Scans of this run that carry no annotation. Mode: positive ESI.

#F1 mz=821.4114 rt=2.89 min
110.0292 : 28%; 155.0591 : 43%; 156.0441 : 25%; 159.0590 : 11%; 240.0764 : 14%; 341.1593 : 19%; 342.1450 : 17%; 368.1455 : 76%; 369.1378 : 26%; 481.2349 : 34%; 482.2306 : 12%; 667.3207 : 11%; 804.3837 : 15%; 821.4116 : 100%

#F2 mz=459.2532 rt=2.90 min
70.0135 : 21%; 98.0160 : 7%; 110.0288 : 6%; 120.0416 : 8%; 126.0159 : 12%; 169.1020 : 27%; 197.1008 : 21%; 263.1192 : 100%; 264.1222 : 18%; 360.1797 : 70%; 361.1819 : 17%; 456.1627 : 9%; 456.2050 : 13%; 457.1996 : 14%

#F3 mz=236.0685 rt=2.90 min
107.0299 : 24%; 120.0038 : 31%; 122.0201 : 29%; 144.0453 : 32%; 146.0260 : 35%; 147.0329 : 52%; 148.0049 : 90%; 148.0404 : 60%; 149.0119 : 46%; 162.0595 : 88%; 176.0402 : 45%; 190.0575 : 100%; 218.0920 : 25%; 234.0904 : 24%

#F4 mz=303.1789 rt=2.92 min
105.0272 : 51%; 119.0458 : 81%; 131.0477 : 90%; 143.0501 : 37%; 145.0664 : 44%; 155.0513 : 50%; 157.0673 : 37%; 158.0845 : 46%; 169.0697 : 38%; 183.0875 : 48%; 211.1231 : 100%; 239.1575 : 47%; 285.1666 : 45%; 301.1399 : 92%

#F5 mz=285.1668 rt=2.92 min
105.0269 : 52%; 119.0461 : 37%; 131.0477 : 51%; 145.0662 : 66%; 157.0688 : 41%; 183.0869 : 85%; 195.0649 : 45%; 197.1047 : 44%; 211.1232 : 40%; 239.1570 : 74%; 268.0807 : 47%; 268.1021 : 50%; 283.0933 : 45%; 283.1279 : 100%

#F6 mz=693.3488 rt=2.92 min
86.0486 : 15%; 110.0295 : 75%; 155.0594 : 61%; 156.0437 : 89%; 159.0592 : 100%; 240.0757 : 18%; 324.1309 : 15%; 341.1613 : 17%; 342.1430 : 28%; 353.1700 : 17%; 676.3262 : 14%; 691.2654 : 14%; 691.3459 : 30%; 693.3495 : 60%

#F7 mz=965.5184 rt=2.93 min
145.0140 : 4%; 163.0277 : 6%; 229.1004 : 4%; 239.1564 : 6%; 257.1310 : 3%; 285.1673 : 100%; 286.1706 : 22%; 303.1795 : 48%; 304.1828 : 8%; 962.4617 : 3%; 963.4502 : 3%

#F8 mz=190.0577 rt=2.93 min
108.0019 : 32%; 130.0275 : 16%; 133.0152 : 35%; 144.0452 : 17%; 146.0245 : 55%; 147.0327 : 44%; 148.0412 : 22%; 159.0351 : 18%; 160.0433 : 33%; 162.0587 : 26%; 170.0284 : 19%; 172.0440 : 21%; 188.0419 : 16%; 190.0582 : 100%

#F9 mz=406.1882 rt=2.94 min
80.9845 : 5%; 83.9966 : 7%; 86.0490 : 20%; 98.0520 : 5%; 112.0703 : 5%; 120.0414 : 21%; 132.0648 : 11%; 136.0389 : 100%; 137.0421 : 10%; 149.0365 : 5%; 152.0722 : 6%; 202.0614 : 11%; 247.0864 : 33%; 404.1631 : 15%

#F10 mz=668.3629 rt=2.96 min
110.0291 : 12%; 184.0787 : 16%; 201.0957 : 12%; 212.0781 : 85%; 229.1316 : 100%; 230.1343 : 13%; 257.1057 : 15%; 258.0883 : 15%; 309.1334 : 11%; 343.1848 : 11%; 440.2434 : 40%; 665.2973 : 17%; 666.2604 : 27%; 666.3393 : 27%

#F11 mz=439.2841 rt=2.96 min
70.0137 : 20%; 80.9844 : 13%; 86.0492 : 20%; 120.0406 : 39%; 136.0389 : 12%; 183.1204 : 28%; 190.0593 : 12%; 211.1194 : 30%; 229.1315 : 100%; 230.1341 : 17%; 326.1934 : 63%; 327.1964 : 16%; 437.1671 : 35%; 437.2045 : 26%

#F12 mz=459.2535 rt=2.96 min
70.0132 : 19%; 100.0679 : 18%; 126.0168 : 16%; 137.0227 : 16%; 163.0072 : 34%; 169.1029 : 32%; 195.0608 : 26%; 197.1005 : 24%; 263.1201 : 100%; 264.1227 : 21%; 360.1812 : 81%; 456.1652 : 18%; 456.2050 : 36%; 457.2003 : 37%

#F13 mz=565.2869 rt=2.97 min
110.0295 : 90%; 155.0594 : 40%; 156.0436 : 83%; 159.0589 : 100%; 160.0620 : 10%; 187.0580 : 7%; 197.1013 : 7%; 296.1340 : 7%; 324.1313 : 9%; 325.1169 : 10%; 342.1438 : 11%; 520.2634 : 14%; 548.2597 : 8%; 565.2870 : 30%

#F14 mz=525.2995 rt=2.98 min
86.0491 : 24%; 110.0293 : 86%; 156.0434 : 7%; 158.0844 : 20%; 166.0287 : 7%; 181.0800 : 7%; 209.0775 : 12%; 227.0907 : 100%; 228.0935 : 10%; 436.2492 : 9%; 522.1762 : 10%; 522.2173 : 8%; 523.2111 : 10%; 525.2985 : 25%

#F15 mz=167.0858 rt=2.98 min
95.0159 : 9%; 97.0317 : 7%; 109.0108 : 10%; 109.0338 : 38%; 123.0166 : 9%; 124.0241 : 8%; 125.0321 : 9%; 133.0152 : 8%; 137.0343 : 100%; 138.0421 : 85%; 139.0455 : 8%; 148.0410 : 6%; 152.0605 : 28%; 167.0859 : 12%

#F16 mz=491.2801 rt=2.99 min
70.0135 : 27%; 136.0388 : 68%; 147.0104 : 18%; 169.1024 : 35%; 197.1017 : 24%; 233.1057 : 100%; 261.1036 : 47%; 293.1355 : 20%; 295.1491 : 45%; 329.1611 : 23%; 392.2091 : 56%; 488.1866 : 26%; 489.1995 : 41%; 491.2786 : 25%

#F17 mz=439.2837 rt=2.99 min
70.0138 : 32%; 86.0494 : 23%; 120.0412 : 20%; 155.1212 : 19%; 163.0068 : 18%; 167.1235 : 27%; 183.1207 : 39%; 211.1186 : 44%; 229.1315 : 100%; 326.1930 : 63%; 327.1972 : 16%; 422.1474 : 15%; 436.1762 : 21%; 437.1720 : 51%

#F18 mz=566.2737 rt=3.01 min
110.0293 : 100%; 155.0595 : 43%; 156.0435 : 78%; 159.0591 : 98%; 160.0622 : 12%; 187.0581 : 7%; 197.1017 : 7%; 296.1335 : 8%; 324.1315 : 11%; 325.1153 : 9%; 342.1413 : 9%; 520.2636 : 17%; 548.2607 : 7%; 566.2743 : 31%

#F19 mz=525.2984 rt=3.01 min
86.0490 : 44%; 110.0292 : 100%; 120.0409 : 13%; 156.0426 : 14%; 170.0870 : 14%; 209.0771 : 15%; 214.0820 : 23%; 227.0897 : 78%; 228.0943 : 11%; 334.0941 : 23%; 366.1210 : 15%; 522.1788 : 37%; 523.2028 : 40%; 525.2952 : 32%

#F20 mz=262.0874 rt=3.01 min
80.9847 : 44%; 134.0226 : 38%; 137.0229 : 36%; 148.0408 : 38%; 160.0436 : 47%; 174.0593 : 38%; 190.0568 : 45%; 202.0585 : 57%; 216.0776 : 64%; 244.0747 : 59%; 260.0729 : 42%; 260.1087 : 100%; 260.1448 : 52%; 262.0864 : 46%

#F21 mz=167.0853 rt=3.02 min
95.0142 : 13%; 109.0101 : 20%; 109.0333 : 33%; 110.0175 : 13%; 120.0409 : 13%; 123.0167 : 13%; 133.0138 : 39%; 137.0341 : 100%; 138.0418 : 61%; 139.0023 : 12%; 147.0316 : 13%; 148.0410 : 29%; 152.0616 : 26%; 167.0872 : 19%

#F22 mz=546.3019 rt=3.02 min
84.0325 : 2%; 147.0098 : 2%; 163.0054 : 2%; 195.0595 : 8%; 295.1527 : 3%; 313.1657 : 5%; 366.2311 : 29%; 367.2341 : 9%; 384.2443 : 23%; 385.2452 : 7%; 543.2222 : 4%; 543.2684 : 4%; 544.2225 : 6%; 546.3036 : 100%

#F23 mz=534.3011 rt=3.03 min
86.0494 : 10%; 98.0518 : 14%; 110.0304 : 9%; 120.0406 : 10%; 136.0386 : 13%; 147.0081 : 13%; 163.0074 : 10%; 313.1632 : 14%; 354.2322 : 27%; 372.2430 : 27%; 531.2172 : 19%; 531.2508 : 16%; 532.2112 : 42%; 534.3042 : 100%

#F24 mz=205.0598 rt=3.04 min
115.0131 : 24%; 116.0206 : 16%; 117.0293 : 23%; 122.0205 : 13%; 141.0338 : 14%; 144.0213 : 16%; 145.0293 : 38%; 160.0421 : 12%; 162.0347 : 20%; 163.0437 : 30%; 178.0566 : 100%; 187.0555 : 13%; 190.0342 : 13%; 205.0602 : 65%

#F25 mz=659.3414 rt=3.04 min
120.0409 : 14%; 141.0661 : 19%; 169.0660 : 34%; 199.0801 : 15%; 227.0790 : 35%; 229.0945 : 12%; 245.1054 : 7%; 316.1509 : 11%; 344.1690 : 100%; 345.1723 : 20%; 491.2460 : 15%; 656.2716 : 9%; 657.3055 : 8%; 659.3419 : 32%

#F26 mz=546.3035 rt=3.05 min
86.0486 : 7%; 110.0292 : 7%; 120.0411 : 6%; 163.0070 : 6%; 195.0598 : 14%; 313.1645 : 8%; 366.2314 : 29%; 367.2360 : 9%; 384.2433 : 23%; 385.2459 : 5%; 543.2426 : 11%; 544.2136 : 17%; 544.2563 : 12%; 546.3030 : 100%

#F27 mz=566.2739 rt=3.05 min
110.0294 : 95%; 155.0590 : 45%; 156.0437 : 88%; 159.0587 : 100%; 160.0623 : 11%; 197.1014 : 10%; 325.1163 : 10%; 342.1432 : 16%; 520.2629 : 18%; 548.2589 : 10%; 563.2457 : 10%; 564.2307 : 16%; 564.3414 : 18%; 566.2735 : 48%

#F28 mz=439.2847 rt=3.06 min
86.0496 : 45%; 96.0005 : 40%; 120.0406 : 66%; 136.0390 : 24%; 146.0255 : 26%; 167.1212 : 24%; 183.1204 : 100%; 211.1184 : 97%; 229.1311 : 64%; 297.1428 : 30%; 326.1942 : 30%; 436.1718 : 30%; 437.1670 : 84%; 437.2018 : 74%

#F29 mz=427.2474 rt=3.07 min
86.0491 : 100%; 120.0402 : 10%; 154.0893 : 17%; 183.1202 : 34%; 195.0589 : 10%; 197.1012 : 70%; 203.1131 : 18%; 211.1190 : 12%; 231.1465 : 10%; 267.1285 : 13%; 328.2108 : 18%; 425.1687 : 25%; 425.1971 : 23%; 425.2391 : 11%

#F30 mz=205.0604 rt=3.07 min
132.0419 : 27%; 134.0237 : 32%; 136.0392 : 43%; 145.0305 : 33%; 146.0249 : 29%; 160.0427 : 85%; 161.0479 : 35%; 162.0345 : 27%; 162.0580 : 28%; 178.0565 : 100%; 187.0594 : 32%; 188.0433 : 30%; 192.0147 : 30%; 205.0603 : 51%

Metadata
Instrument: impact HD
Preparation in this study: Extraction with 50% methanol-water; UPLC with Kinetex 1.7 um C18 column (50x2.1 mm); Bruker Maxis Impact Q-TOF, ESI positive mode, MS/MS.
Time: day 2
Extract: 50% methanol in water
Run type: medium control
Material: ground coffee culture extract
Dataset: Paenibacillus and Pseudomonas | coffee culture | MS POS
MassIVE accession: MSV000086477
